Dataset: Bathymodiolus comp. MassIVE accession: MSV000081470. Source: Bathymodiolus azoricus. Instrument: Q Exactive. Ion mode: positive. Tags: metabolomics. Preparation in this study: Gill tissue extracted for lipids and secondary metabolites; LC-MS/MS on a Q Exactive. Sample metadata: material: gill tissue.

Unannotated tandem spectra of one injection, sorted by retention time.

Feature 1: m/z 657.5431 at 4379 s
mz	Height (%)
59.050	12
80.948	25
82.945	4
90.977	51
101.060	5
158.964	26
198.957	5
216.922	14
218.919	4
226.952	19
268.263	100
329.316	20
657.540	68

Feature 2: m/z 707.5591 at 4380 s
mz	Height (%)
59.050	4
62.982	4
80.948	31
82.945	10
86.097	5
90.977	100
158.964	39
169.030	4
177.087	5
216.923	30
218.920	10
226.951	40
237.231	4
240.967	5
269.047	5
276.325	4
341.245	10
367.319	18
392.055	5
397.274	11
707.560	100

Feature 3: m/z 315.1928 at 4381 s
mz	Height (%)
62.983	4
90.977	8
102.948	7
144.995	7
163.006	8
218.191	5
240.232	6
254.212	100
254.248	51
255.156	6
255.214	7
268.264	5
269.267	32
270.243	5
270.271	4

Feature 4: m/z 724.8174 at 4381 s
mz	Height (%)
80.948	31
90.977	100
158.964	39
198.957	22
216.923	48
226.952	59
454.722	66
456.704	23
468.736	57
472.696	11
482.754	63
484.735	26
486.713	10
502.747	11
504.778	27
505.750	10
512.775	12
519.764	28
522.731	13
544.789	24
549.811	11
550.765	10
562.691	31
564.674	11
576.712	36
578.684	10
590.718	10
687.477	22

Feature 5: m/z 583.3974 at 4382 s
mz	Height (%)
60.904	2
80.948	13
82.946	2
86.097	2
90.977	23
101.060	3
145.975	1
151.992	2
158.964	8
215.987	2
216.923	2
226.952	14
347.063	2
515.265	10
583.399	100

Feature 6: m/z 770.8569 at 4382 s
mz	Height (%)
80.948	8
90.977	36
158.964	33
184.073	71
216.923	22
226.952	100
454.721	9
468.739	27
470.716	8
481.763	5
482.755	60
483.750	7
496.771	40
497.761	7
498.750	19
512.767	8
516.759	19
530.776	7
558.806	7
572.824	18

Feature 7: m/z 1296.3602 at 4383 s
mz	Height (%)
90.977	18
120.001	2
146.982	8
158.964	17
186.882	2
216.924	7
218.921	2
225.043	3
226.952	23
232.927	1
239.097	2
491.366	2
687.483	3
732.458	2
754.117	2
758.469	3
786.512	3
1141.275	2
1296.362	100

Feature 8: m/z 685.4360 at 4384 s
mz	Height (%)
59.050	2
80.948	12
82.946	5
90.977	22
106.986	1
120.966	8
158.964	14
164.008	8
198.957	1
208.892	1
216.923	19
218.920	16
226.951	23
344.869	1
521.458	6
522.462	1
543.441	2
685.437	100

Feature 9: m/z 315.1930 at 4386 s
mz	Height (%)
90.977	8
102.949	6
144.995	5
163.006	8
218.190	4
240.233	5
254.212	100
254.248	45
255.158	4
255.214	7
268.263	4
269.267	28
270.242	4
270.270	4

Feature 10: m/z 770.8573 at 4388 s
mz	Height (%)
80.948	11
86.097	7
90.977	33
158.964	34
184.073	70
216.922	22
226.951	100
454.725	6
468.738	26
470.717	10
482.754	52
495.773	8
496.769	39
498.749	15
510.787	8
516.760	17
530.773	7
572.824	15
578.796	8

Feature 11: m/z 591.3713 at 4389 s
mz	Height (%)
71.086	1
80.948	5
82.945	1
86.918	1
89.968	1
90.977	12
126.060	1
139.964	1
158.964	6
172.979	1
216.922	4
226.950	5
272.238	1
311.847	1
545.362	5
546.371	1
591.370	100

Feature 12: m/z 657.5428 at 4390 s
mz	Height (%)
59.050	6
80.948	24
90.977	41
101.060	5
158.964	23
198.957	6
216.923	11
226.951	20
268.263	100
329.316	23
657.534	49

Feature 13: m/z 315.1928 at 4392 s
mz	Height (%)
62.982	4
90.977	7
102.948	8
116.964	5
144.995	5
163.006	7
240.232	5
254.212	100
254.248	48
255.156	5
255.214	7
269.267	32
270.270	5

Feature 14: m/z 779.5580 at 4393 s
mz	Height (%)
57.071	3
80.949	5
86.097	4
90.977	14
120.967	3
146.982	10
158.964	9
164.009	5
216.924	6
226.951	11
257.078	8
271.095	7
705.521	45
706.528	8
715.510	4
719.541	6
733.518	7
747.531	78
748.536	24
749.545	18
779.558	100

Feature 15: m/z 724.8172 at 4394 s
mz	Height (%)
80.948	41
90.977	100
158.964	56
198.957	22
216.923	36
226.952	60
440.708	22
454.721	56
456.702	32
468.738	73
474.713	12
482.756	83
484.733	24
502.742	28
504.778	30
522.735	12
544.791	25
546.663	26
548.674	13
549.809	23
555.780	13
561.690	11
562.695	29
576.706	36
577.684	22
578.686	25
590.717	25
622.711	24

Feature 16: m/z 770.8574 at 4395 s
mz	Height (%)
80.948	8
90.977	36
158.964	27
184.073	58
216.922	25
226.951	100
454.722	9
468.738	32
470.716	9
481.758	8
482.754	61
483.752	7
495.773	7
496.770	47
497.762	7
498.750	20
502.742	6
516.759	17
558.806	9
564.780	9
572.820	16
578.796	9

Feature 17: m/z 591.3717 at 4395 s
mz	Height (%)
71.086	1
80.948	7
82.945	2
84.988	1
90.977	12
106.958	1
158.964	5
216.922	5
226.950	5
307.866	1
545.365	6
591.370	100

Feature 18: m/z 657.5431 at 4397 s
mz	Height (%)
59.050	10
80.948	25
82.946	6
90.977	53
158.965	18
198.957	4
216.923	11
218.920	12
226.951	21
268.263	100
268.289	5
269.266	5
329.316	29
577.338	4

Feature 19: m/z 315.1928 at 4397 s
mz	Height (%)
90.977	8
102.949	10
116.964	5
118.943	4
144.996	5
163.006	8
215.089	5
240.232	5
254.212	100
254.248	56
255.156	6
255.215	9
255.252	4
269.267	30
270.243	6
270.270	4

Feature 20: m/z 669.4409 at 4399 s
mz	Height (%)
59.050	8
80.948	40
90.977	59
91.058	4
148.013	9
158.964	34
167.977	4
176.099	5
198.957	6
216.923	18
226.952	39
318.104	4
339.156	8
341.305	6
383.183	4
463.273	8
489.229	6
561.502	5
589.422	14
617.182	5
669.447	100

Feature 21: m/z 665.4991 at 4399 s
mz	Height (%)
90.977	7
130.003	22
148.013	100
158.964	5
216.923	4
226.952	5
540.475	60
541.479	9
558.486	78
559.489	10

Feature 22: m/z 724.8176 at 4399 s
mz	Height (%)
80.948	36
90.977	100
158.964	61
198.956	13
216.923	45
218.920	11
226.951	80
440.707	28
454.722	56
456.700	50
468.740	60
472.699	23
474.712	21
482.755	74
484.734	31
502.743	24
504.776	23
505.750	12
522.732	27
546.665	13
549.810	12
555.785	12
560.691	11
562.689	41
576.703	33
590.720	13
592.704	21
687.479	24

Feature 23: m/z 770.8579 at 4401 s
mz	Height (%)
80.948	13
90.977	34
158.964	29
184.073	52
216.922	19
226.951	100
468.739	22
481.759	7
482.755	47
496.772	37
498.749	17
502.743	6
516.761	16
530.778	7
572.823	12
578.795	7

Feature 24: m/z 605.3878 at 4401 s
mz	Height (%)
80.948	7
82.945	1
90.977	10
128.954	1
158.964	4
206.894	3
216.923	13
226.952	5
257.713	1
280.763	1
354.030	1
515.225	1
605.387	100

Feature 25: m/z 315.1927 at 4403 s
mz	Height (%)
62.982	4
90.977	8
102.948	11
144.995	10
163.006	10
215.089	4
240.233	7
254.212	100
254.248	55
255.158	5
255.215	7
268.263	4
269.267	36
270.242	4
270.271	6

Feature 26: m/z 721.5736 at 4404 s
mz	Height (%)
59.050	7
80.949	35
82.946	11
90.977	100
102.906	6
109.101	5
120.967	7
130.003	6
148.014	68
158.964	47
216.923	39
226.952	72
311.260	12
313.025	6
374.892	7
411.323	10
596.535	53
614.549	56
687.478	9
721.575	86

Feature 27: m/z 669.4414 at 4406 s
mz	Height (%)
72.908	3
80.948	33
82.945	6
90.977	70
132.068	3
148.013	16
158.965	39
216.923	17
218.919	5
226.951	43
232.128	4
286.991	5
307.050	4
311.296	5
339.158	9
383.423	3
463.276	18
561.501	6
589.425	15
669.434	100

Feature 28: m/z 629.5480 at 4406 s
mz	Height (%)
59.050	4
80.948	23
82.945	10
90.977	55
158.964	25
216.923	23
218.921	5
226.952	29
240.232	68
268.263	80
301.141	24
301.286	22
329.316	27
629.553	100

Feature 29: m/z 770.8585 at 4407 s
mz	Height (%)
80.948	11
90.977	34
158.964	27
184.073	53
216.923	19
226.952	100
454.723	12
468.739	32
470.716	6
481.758	7
482.754	59
484.734	7
496.770	44
497.764	7
498.751	19
512.764	6
516.759	18
530.775	9
558.804	7
564.780	7
572.823	18
578.797	11

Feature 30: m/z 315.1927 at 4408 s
mz	Height (%)
90.977	8
102.949	11
144.995	6
163.006	10
240.233	5
254.212	100
254.248	50
255.157	5
255.215	7
268.264	4
269.267	35
270.242	4
270.271	5
